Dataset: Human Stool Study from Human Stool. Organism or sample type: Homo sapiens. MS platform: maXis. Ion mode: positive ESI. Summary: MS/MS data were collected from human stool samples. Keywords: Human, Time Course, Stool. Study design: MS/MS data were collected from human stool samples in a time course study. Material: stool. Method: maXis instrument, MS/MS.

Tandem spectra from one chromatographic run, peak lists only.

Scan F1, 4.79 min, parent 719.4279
#m/z (Th)	I(rel)
209.153	3
210.105	3
321.681	4
322.184	4
334.695	4
390.220	4
394.260	3
403.729	4
426.130	3
444.274	13
449.297	3
458.763	4
464.935	3
472.868	3
486.802	5
487.290	3
585.616	3
589.683	3
605.865	3
657.410	4
709.907	4
716.422	58
716.922	63
717.137	3
717.425	47
717.586	3
717.923	9
719.430	100

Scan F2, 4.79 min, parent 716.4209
#m/z (Th)	I(rel)
255.156	5
266.147	4
309.168	3
322.179	3
347.082	3
377.717	3
379.240	4
390.223	5
392.247	4
396.133	3
401.748	5
417.850	4
432.756	4
433.261	4
444.275	7
444.769	7
445.758	6
446.272	4
458.770	7
506.214	3
549.825	4
634.306	4
649.475	3
699.430	6
699.925	5
708.630	3
709.914	5
716.419	100

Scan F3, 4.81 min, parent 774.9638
#m/z (Th)	I(rel)
141.054	3
261.154	4
308.663	5
320.016	4
321.682	7
377.218	5
390.728	4
419.746	6
432.745	5
457.777	6
462.787	5
500.806	5
609.360	4
609.859	4
639.447	4
660.889	5
700.284	4
709.328	3
755.460	4
755.504	5
771.882	4
771.954	40
772.459	51
772.957	42
773.060	4
773.125	7
773.450	11
774.963	100

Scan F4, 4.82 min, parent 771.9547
#m/z (Th)	I(rel)
277.105	6
296.166	7
315.192	7
321.686	13
377.222	10
432.755	6
445.757	10
449.765	8
452.285	6
457.281	14
458.771	8
465.129	6
489.810	10
490.303	7
499.802	12
500.305	9
501.291	9
556.831	9
573.234	6
659.227	7
661.889	9
716.394	7
720.409	9
754.960	11
755.471	6
766.500	7
770.377	8
771.957	100

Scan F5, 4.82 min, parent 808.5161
#m/z (Th)	I(rel)
255.159	39
297.686	83
310.694	100
311.199	44
313.184	40
323.703	43
340.209	46
353.218	59
366.230	90
366.730	35
379.237	66
379.741	42
408.755	38
421.764	59
434.768	55
435.270	38
447.777	36
459.302	48
477.293	52
490.302	63
501.825	67
502.326	61
503.810	40
516.822	35
544.855	37
799.509	77
800.009	52
800.512	45

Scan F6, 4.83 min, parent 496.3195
#m/z (Th)	I(rel)
102.949	19
120.082	29
129.057	17
132.082	20
174.095	19
181.056	20
187.154	25
204.071	20
230.985	17
266.053	18
289.043	18
311.092	24
327.660	19
328.134	18
343.123	17
348.094	18
395.093	25
410.733	18
416.733	20
419.114	18
427.728	22
439.212	17
443.790	19
450.760	17
471.243	22
484.834	18
494.272	100
494.775	54

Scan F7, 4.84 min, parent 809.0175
#m/z (Th)	I(rel)
255.161	50
268.168	33
297.685	71
310.694	100
311.193	48
323.706	34
324.208	45
340.213	37
353.220	38
366.229	69
366.729	60
379.236	43
379.738	49
392.241	42
421.764	48
434.769	82
447.784	36
448.280	43
459.302	33
490.302	33
501.819	65
502.328	85
503.308	36
503.816	33
544.354	46
799.517	64
800.011	60
800.514	43

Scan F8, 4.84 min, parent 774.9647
#m/z (Th)	I(rel)
235.142	4
322.176	4
390.226	6
402.783	3
403.241	3
433.750	3
445.769	3
446.266	4
457.285	7
458.765	4
462.769	4
475.780	4
499.793	3
500.808	4
501.295	7
605.833	4
622.031	3
661.378	3
712.928	3
755.455	3
755.961	3
765.934	3
771.954	36
772.151	3
772.456	55
772.959	34
773.457	13
774.961	100

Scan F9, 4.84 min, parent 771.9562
#m/z (Th)	I(rel)
110.976	6
187.105	7
229.154	11
262.167	6
312.677	5
321.682	10
351.210	8
377.223	11
403.725	5
407.107	5
414.767	8
433.262	8
446.790	5
457.276	7
458.771	7
500.321	8
500.809	6
501.312	6
542.326	7
550.958	5
595.417	5
726.922	6
751.740	5
752.694	5
754.967	7
755.476	9
755.976	7
771.955	100

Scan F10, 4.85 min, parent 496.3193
#m/z (Th)	I(rel)
110.071	4
124.076	7
125.002	4
138.037	4
147.036	7
177.105	4
182.054	5
211.106	4
233.988	4
253.090	4
279.143	4
299.136	4
305.197	4
307.148	4
318.124	4
327.689	4
331.811	4
336.109	4
339.213	6
352.140	4
354.913	5
355.138	4
404.177	4
427.202	4
445.286	4
494.269	100
494.363	5
494.769	58

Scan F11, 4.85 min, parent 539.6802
#m/z (Th)	I(rel)
112.076	49
124.074	41
138.090	56
235.144	40
242.152	77
255.159	100
261.159	58
262.168	40
268.165	72
272.837	38
278.182	45
281.842	39
290.184	50
297.690	46
310.692	55
318.867	44
323.702	90
334.885	38
336.712	71
363.236	49
364.231	51
366.229	48
379.232	74
379.742	37
391.922	37
392.254	65
392.916	71
401.254	46

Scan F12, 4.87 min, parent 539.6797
#m/z (Th)	I(rel)
112.073	30
124.076	33
131.084	26
150.091	39
164.107	50
235.145	33
242.152	38
255.159	61
261.159	25
268.168	44
287.175	30
290.181	39
297.689	26
310.692	100
311.195	67
323.702	59
327.208	38
363.235	84
364.232	72
364.899	29
366.230	33
372.892	33
379.237	57
391.922	31
392.243	29
392.741	26
392.909	26
401.251	46

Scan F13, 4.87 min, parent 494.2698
#m/z (Th)	I(rel)
120.085	9
133.084	26
137.054	8
138.133	8
144.076	8
166.089	13
177.108	11
187.144	15
189.130	8
207.051	8
216.138	8
227.014	8
233.177	8
254.153	9
306.159	9
313.202	10
334.150	8
339.129	8
363.142	8
379.183	10
388.107	8
398.335	9
422.739	9
462.936	8
469.249	9
491.255	17
491.761	13
494.269	100

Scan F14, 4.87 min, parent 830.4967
#m/z (Th)	I(rel)
155.073	4
266.149	4
308.682	4
335.203	4
351.206	4
364.204	4
377.212	5
377.717	4
390.229	7
431.766	4
501.291	4
512.820	5
715.331	4
716.441	5
771.399	4
772.953	4
810.501	5
810.983	6
811.025	8
820.980	4
821.509	5
825.743	4
826.953	4
827.489	38
827.988	42
828.490	30
828.987	16
830.497	100

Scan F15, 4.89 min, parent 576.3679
#m/z (Th)	I(rel)
112.075	34
138.091	70
150.091	44
176.106	32
190.125	34
209.132	44
242.153	46
255.160	79
268.168	32
287.176	33
290.184	52
297.684	45
310.692	100
311.199	31
323.699	68
324.200	67
327.204	31
355.891	50
364.228	56
366.229	37
372.238	48
379.235	62
392.239	57
392.905	36
400.259	45
401.253	53
428.945	46
438.270	36

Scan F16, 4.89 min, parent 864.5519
#m/z (Th)	I(rel)
297.685	76
310.697	82
353.221	57
353.715	53
366.228	57
366.729	71
392.243	45
392.747	46
395.745	46
408.752	46
421.760	70
422.264	71
434.764	89
435.270	66
447.778	51
464.289	51
477.298	68
503.312	67
507.322	55
514.830	86
516.328	54
546.343	65
557.361	82
557.857	48
559.353	55
855.041	100
855.551	68
856.050	94

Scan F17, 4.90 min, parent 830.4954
#m/z (Th)	I(rel)
235.145	4
322.183	4
390.231	4
419.747	6
445.768	10
458.762	5
470.286	4
475.278	4
475.785	10
498.288	4
501.305	6
514.808	5
555.841	7
556.837	5
561.345	5
586.369	5
660.867	4
663.413	4
779.441	5
809.008	4
810.475	5
810.997	5
818.163	4
827.492	42
827.990	60
828.497	36
828.978	13
830.492	100

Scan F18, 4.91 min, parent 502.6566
#m/z (Th)	I(rel)
124.074	47
133.086	74
138.090	41
164.108	33
177.109	38
209.126	57
235.147	34
242.152	77
255.160	100
261.156	44
268.167	62
272.837	37
287.175	41
290.182	36
297.859	37
310.692	65
311.196	41
318.873	58
323.703	82
324.205	39
326.213	52
327.206	81
335.874	51
346.879	48
354.899	45
356.224	34
364.224	67
379.237	33

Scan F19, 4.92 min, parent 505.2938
#m/z (Th)	I(rel)
102.070	38
120.084	49
131.085	48
133.087	95
144.076	54
146.096	45
150.090	32
157.098	40
176.106	38
177.112	62
183.116	36
221.130	52
242.154	47
255.161	100
268.166	55
281.849	34
282.177	42
298.855	32
310.696	35
318.866	37
323.705	72
324.200	40
336.713	44
354.902	57
362.720	32
364.230	40
366.226	36
392.248	33

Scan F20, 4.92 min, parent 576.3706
#m/z (Th)	I(rel)
112.075	53
138.092	73
164.108	54
190.122	46
242.152	68
255.160	91
261.160	49
268.166	71
297.684	47
309.861	47
310.695	92
311.193	48
323.702	75
324.204	47
327.210	87
364.228	100
366.225	65
371.910	52
372.244	46
379.235	62
392.247	66
392.919	56
400.260	100
401.251	86
410.262	47
428.943	57
434.767	53
438.276	46

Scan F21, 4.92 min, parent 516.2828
#m/z (Th)	I(rel)
124.080	3
133.086	11
144.076	6
155.090	3
157.096	3
166.090	5
173.132	4
177.109	4
183.110	4
210.108	4
233.123	3
233.163	3
237.061	4
256.107	3
256.801	3
262.795	3
287.148	4
290.138	3
299.829	4
318.184	3
339.863	5
341.863	3
377.215	6
391.196	7
513.277	4
513.772	6
514.769	3
516.284	100

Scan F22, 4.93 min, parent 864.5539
#m/z (Th)	I(rel)
287.180	31
310.694	74
311.198	34
323.701	33
353.223	55
366.230	49
366.731	72
379.237	75
379.742	37
408.755	39
421.765	48
434.768	52
435.270	35
447.780	32
490.307	57
490.806	62
503.320	38
503.813	33
514.831	39
515.336	36
557.363	81
557.866	75
558.845	33
614.885	32
752.471	32
855.040	58
855.550	100
856.045	48

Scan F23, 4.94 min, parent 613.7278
#m/z (Th)	I(rel)
98.061	52
138.091	55
150.092	45
197.133	70
242.157	88
268.167	54
310.693	77
318.866	67
323.701	66
346.886	47
355.892	61
364.231	53
366.226	65
379.237	61
379.730	75
384.249	45
393.248	50
401.252	92
401.919	61
405.253	47
408.935	60
409.921	74
434.769	60
437.282	82
438.277	100
438.944	47
446.953	79
465.970	54

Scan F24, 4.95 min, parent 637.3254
#m/z (Th)	I(rel)
171.124	4
261.052	4
300.187	5
313.205	4
323.705	4
329.148	4
343.165	37
344.173	100
345.177	34
346.178	4
353.228	4
366.241	4
413.236	4
469.256	16
470.263	5
471.266	4
479.559	4
510.238	4
512.239	18
513.247	8
568.231	4
573.869	4
608.734	4
627.917	4
633.323	4
634.367	4
635.671	5
637.323	34

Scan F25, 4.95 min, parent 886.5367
#m/z (Th)	I(rel)
141.054	6
261.167	5
294.153	5
308.677	8
321.682	8
338.687	5
458.369	5
475.275	5
508.835	5
527.319	7
531.332	6
568.833	8
625.373	9
626.841	5
645.057	5
696.939	5
774.381	5
824.514	5
836.485	5
859.046	5
866.040	5
866.548	5
883.026	28
883.525	41
884.029	30
884.534	14
885.026	10
886.537	100

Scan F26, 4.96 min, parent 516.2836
#m/z (Th)	I(rel)
89.064	11
115.075	11
124.083	18
133.085	20
174.099	11
175.093	16
177.114	16
192.821	11
257.142	14
262.126	11
284.148	11
287.829	12
295.142	12
295.832	11
305.168	11
317.193	11
320.174	11
321.673	12
339.855	16
357.175	16
359.171	13
401.719	15
405.931	11
456.277	11
474.783	12
478.789	12
513.768	19
516.285	100

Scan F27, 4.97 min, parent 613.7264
#m/z (Th)	I(rel)
112.075	29
138.090	39
164.105	47
190.121	25
242.152	27
255.155	51
261.161	23
268.165	35
287.174	25
297.687	32
310.692	51
311.194	35
318.866	30
327.204	24
355.889	33
364.227	28
366.229	43
366.729	27
379.238	39
401.254	66
408.931	27
434.765	30
437.281	100
438.276	34
438.940	30
447.278	27
447.776	27
465.969	31

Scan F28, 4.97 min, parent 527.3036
#m/z (Th)	I(rel)
102.069	15
133.086	100
144.076	49
155.100	16
159.093	15
164.103	9
166.087	16
168.105	10
177.112	81
199.120	10
205.087	11
217.101	10
221.144	21
229.153	32
243.127	12
244.170	9
255.149	13
263.078	10
268.157	11
270.075	11
284.178	10
301.097	10
314.711	9
383.729	11
398.149	10
429.040	11
450.080	10
525.303	11

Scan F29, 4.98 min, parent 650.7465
#m/z (Th)	I(rel)
138.091	55
157.099	45
164.108	47
235.143	70
255.159	61
287.179	57
310.693	67
318.867	48
355.890	63
364.226	67
365.234	45
366.220	49
379.236	96
392.914	83
401.247	67
401.923	41
421.774	57
422.255	49
438.275	100
438.943	47
445.949	60
474.300	99
484.304	42
502.661	62
503.312	42
503.657	42
530.327	54
644.395	49

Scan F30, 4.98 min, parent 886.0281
#m/z (Th)	I(rel)
155.069	5
173.105	4
253.138	4
287.184	4
432.733	4
458.754	4
462.268	6
486.327	4
510.313	4
514.304	5
537.961	4
640.021	4
666.612	4
722.720	4
740.933	4
782.436	4
795.489	5
857.475	5
866.038	5
866.536	5
870.868	4
883.019	23
883.522	42
884.023	16
884.118	4
884.261	4
884.516	18
886.029	100

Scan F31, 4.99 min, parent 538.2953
#m/z (Th)	I(rel)
120.079	12
133.087	8
144.077	10
155.119	7
177.111	7
200.138	8
228.129	7
242.152	7
255.158	15
268.168	12
310.694	11
311.197	8
323.702	10
324.201	6
327.202	7
335.876	7
355.892	7
363.236	8
364.230	10
366.227	10
373.234	7
379.235	8
391.926	8
392.245	6
401.250	8
434.766	9
535.291	7
538.294	100

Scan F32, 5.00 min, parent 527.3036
#m/z (Th)	I(rel)
102.068	34
112.073	11
122.064	11
133.055	11
133.085	100
134.090	12
139.036	11
144.076	40
155.101	19
157.131	13
164.113	12
166.088	23
175.055	14
177.112	47
185.131	16
199.129	13
229.155	12
265.177	11
359.662	12
366.179	11
367.130	11
373.418	12
391.185	13
479.012	13
502.770	11
513.898	18
523.272	18
525.283	12

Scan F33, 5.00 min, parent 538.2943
#m/z (Th)	I(rel)
112.077	7
120.081	13
133.086	7
164.108	7
200.137	22
235.146	6
242.151	8
255.159	15
268.170	11
281.174	9
281.843	6
289.189	9
290.181	7
310.690	9
311.194	11
323.700	13
327.207	7
336.212	7
336.707	7
363.235	12
364.228	28
366.230	9
379.234	10
391.920	7
392.247	10
392.747	9
401.250	23
538.294	100

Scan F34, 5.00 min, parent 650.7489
#m/z (Th)	I(rel)
150.090	54
176.107	40
242.152	58
255.158	34
268.162	35
297.685	47
310.694	63
318.869	33
323.698	33
340.209	38
355.891	55
364.227	43
366.225	46
379.234	77
379.740	36
383.909	34
392.910	70
393.248	51
401.250	64
409.932	50
429.938	37
434.770	38
438.273	100
445.963	46
447.280	35
474.302	92
475.306	57
512.315	35

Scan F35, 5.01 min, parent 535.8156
#m/z (Th)	I(rel)
112.076	42
124.075	34
133.085	100
134.090	30
150.092	40
166.087	39
182.106	32
235.816	36
242.151	37
255.157	38
261.156	41
268.166	38
297.680	31
310.694	59
323.704	32
327.205	30
334.891	33
336.705	30
346.215	29
355.887	31
363.231	45
363.903	29
364.228	68
379.238	28
392.236	61
401.244	28
405.250	31
447.770	28

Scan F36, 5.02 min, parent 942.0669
#m/z (Th)	I(rel)
168.084	4
181.088	4
199.217	4
398.240	4
406.742	5
416.245	4
419.736	5
432.756	4
449.785	4
456.258	4
485.770	5
488.820	4
544.314	4
554.331	5
572.586	4
623.906	4
642.356	4
728.154	4
740.413	4
844.572	5
921.564	5
922.069	5
938.560	19
939.050	20
939.562	27
939.711	4
940.056	9
942.067	100

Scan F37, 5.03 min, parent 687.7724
#m/z (Th)	I(rel)
98.059	64
138.089	93
164.109	53
176.105	100
242.150	49
261.159	50
310.693	70
311.193	59
364.224	87
379.232	67
384.241	52
392.915	84
401.253	85
438.273	64
438.940	88
446.955	92
447.279	84
460.784	52
466.958	81
477.294	60
482.976	54
483.300	68
484.314	68
503.316	52
511.657	58
511.987	55
512.652	70
520.984	67

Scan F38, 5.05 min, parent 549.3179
#m/z (Th)	I(rel)
102.067	9
111.072	11
124.080	11
131.077	8
133.086	100
134.094	8
144.076	58
146.093	11
166.088	28
175.095	11
177.111	67
178.081	7
178.115	11
188.099	10
216.146	8
221.137	29
257.058	7
265.163	7
267.183	9
294.158	12
331.173	8
347.164	8
368.206	12
375.894	8
393.207	7
419.221	7
479.256	9
523.278	12

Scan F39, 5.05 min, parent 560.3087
#m/z (Th)	I(rel)
133.084	7
144.075	6
166.089	2
177.111	6
178.116	2
181.096	2
188.100	1
210.115	2
213.037	1
221.140	3
229.053	1
255.155	1
280.949	1
290.813	2
317.220	1
363.301	1
375.198	2
479.236	1
551.298	1
557.302	3
557.708	1
557.796	4
558.305	3
558.804	3
560.310	100

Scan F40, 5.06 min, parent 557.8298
#m/z (Th)	I(rel)
131.071	12
133.086	100
144.076	64
155.075	12
164.068	14
166.094	18
177.110	61
178.115	12
188.103	20
199.096	16
221.137	37
229.050	14
230.160	13
251.074	14
305.160	12
377.934	14
381.217	12
479.238	14
522.555	13
535.275	15

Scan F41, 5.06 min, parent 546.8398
#m/z (Th)	I(rel)
89.062	10
102.066	24
108.043	15
117.088	15
120.083	18
124.079	20
133.084	100
144.077	39
146.090	10
155.096	14
166.088	32
171.115	15
177.110	81
178.111	12
234.176	10
268.177	14
283.182	11
311.196	12
327.289	10
347.161	12
365.221	9
375.201	9
379.733	10
381.230	10
391.195	10
435.218	10
445.772	9
450.780	10

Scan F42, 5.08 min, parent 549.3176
#m/z (Th)	I(rel)
73.018	14
124.081	28
126.092	13
129.063	14
133.085	100
144.076	49
145.079	27
166.088	22
166.127	12
168.113	13
177.112	44
177.144	14
189.114	12
221.137	15
222.142	12
228.045	19
229.053	17
257.169	12
287.145	12
294.149	12
353.207	15
358.141	12
372.893	11
403.241	12
404.248	12
405.929	15
448.277	16
463.252	12

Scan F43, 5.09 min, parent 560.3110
#m/z (Th)	I(rel)
87.044	4
102.068	24
111.078	4
117.090	8
124.081	21
131.074	4
133.086	38
136.068	5
144.077	13
146.094	12
155.097	7
155.141	4
175.097	7
177.111	29
199.094	5
199.128	6
217.103	5
222.143	6
235.099	5
235.123	4
247.142	4
304.052	4
309.853	4
382.228	4
465.218	4
479.779	4
557.797	6
560.305	100

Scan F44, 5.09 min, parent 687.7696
#m/z (Th)	I(rel)
138.091	49
150.090	46
261.158	51
310.694	63
323.700	50
355.891	60
366.222	60
379.238	65
392.912	68
393.247	50
401.247	77
421.755	50
429.935	73
430.272	62
438.272	100
447.283	45
475.296	60
482.975	59
483.311	76
483.969	60
511.331	67
511.659	60
511.999	53
512.322	61
512.652	49
521.319	44
521.661	46
681.773	47

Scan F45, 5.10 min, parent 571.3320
#m/z (Th)	I(rel)
102.066	15
122.064	7
124.080	15
130.066	5
133.086	100
134.088	13
144.076	56
146.090	8
153.087	6
155.098	13
164.070	6
166.089	24
168.110	7
175.094	11
177.112	64
177.141	6
178.115	7
179.116	6
188.100	15
199.096	8
199.118	9
210.114	7
221.137	23
243.125	6
265.166	10
331.174	7
375.189	7
523.267	6

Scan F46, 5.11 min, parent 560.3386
#m/z (Th)	I(rel)
102.068	38
111.073	10
117.090	6
120.084	6
124.081	29
131.072	8
133.086	100
134.090	16
136.075	5
144.076	10
145.084	5
146.093	18
155.098	18
164.103	8
166.093	5
168.109	7
175.098	10
177.112	64
178.113	6
197.136	4
221.137	18
245.140	5
288.131	5
299.129	4
435.225	5
549.839	5
557.292	6
557.811	7

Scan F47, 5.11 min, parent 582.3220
#m/z (Th)	I(rel)
133.086	9
144.077	8
166.089	3
177.112	7
188.102	2
199.091	1
210.116	2
221.136	3
232.131	1
240.109	1
251.075	1
277.093	1
281.182	1
287.148	2
347.171	2
362.881	1
375.199	1
480.253	1
481.262	2
507.263	1
569.315	1
579.312	6
579.814	4
580.312	3
582.322	100

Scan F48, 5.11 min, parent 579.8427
#m/z (Th)	I(rel)
131.071	11
133.085	83
144.077	63
166.087	46
175.098	12
177.112	100
188.104	21
221.137	26
222.143	14
240.110	16
243.122	13
269.171	13
287.152	15
310.693	18
311.195	12
311.706	11
318.868	25
336.698	11
346.880	12
355.892	11
356.225	18
366.226	11
366.738	17
372.234	15
379.730	12
507.282	17
525.278	11
557.816	13

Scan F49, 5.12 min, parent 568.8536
#m/z (Th)	I(rel)
102.068	16
117.092	4
120.081	6
122.065	7
124.079	27
130.064	6
133.085	100
144.076	35
146.091	9
166.089	18
175.098	5
177.112	57
178.115	6
188.105	12
199.117	7
221.137	17
243.121	8
287.143	5
301.126	5
305.150	6
339.233	5
340.870	4
391.192	6
393.214	6
451.215	4
466.879	5
551.299	5
567.307	8

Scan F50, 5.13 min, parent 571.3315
#m/z (Th)	I(rel)
102.067	17
124.080	19
131.070	12
133.085	100
134.088	21
135.092	10
141.078	10
144.079	60
145.088	10
155.097	14
157.131	12
166.091	39
167.099	9
168.113	11
175.097	9
177.110	70
188.100	16
196.101	11
210.114	13
221.139	44
265.167	18
294.858	10
386.226	10
391.193	12
413.174	9
479.239	9
481.267	9
569.321	20

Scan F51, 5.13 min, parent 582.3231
#m/z (Th)	I(rel)
124.076	3
133.085	12
134.090	2
135.089	2
144.076	4
146.095	3
155.098	2
164.101	2
166.089	2
175.098	2
177.110	10
188.103	3
221.134	2
229.148	2
240.116	2
242.155	2
265.171	3
310.694	2
332.873	2
392.249	2
435.211	2
437.256	2
438.275	2
481.260	2
503.520	2
579.307	3
579.820	6
582.323	100
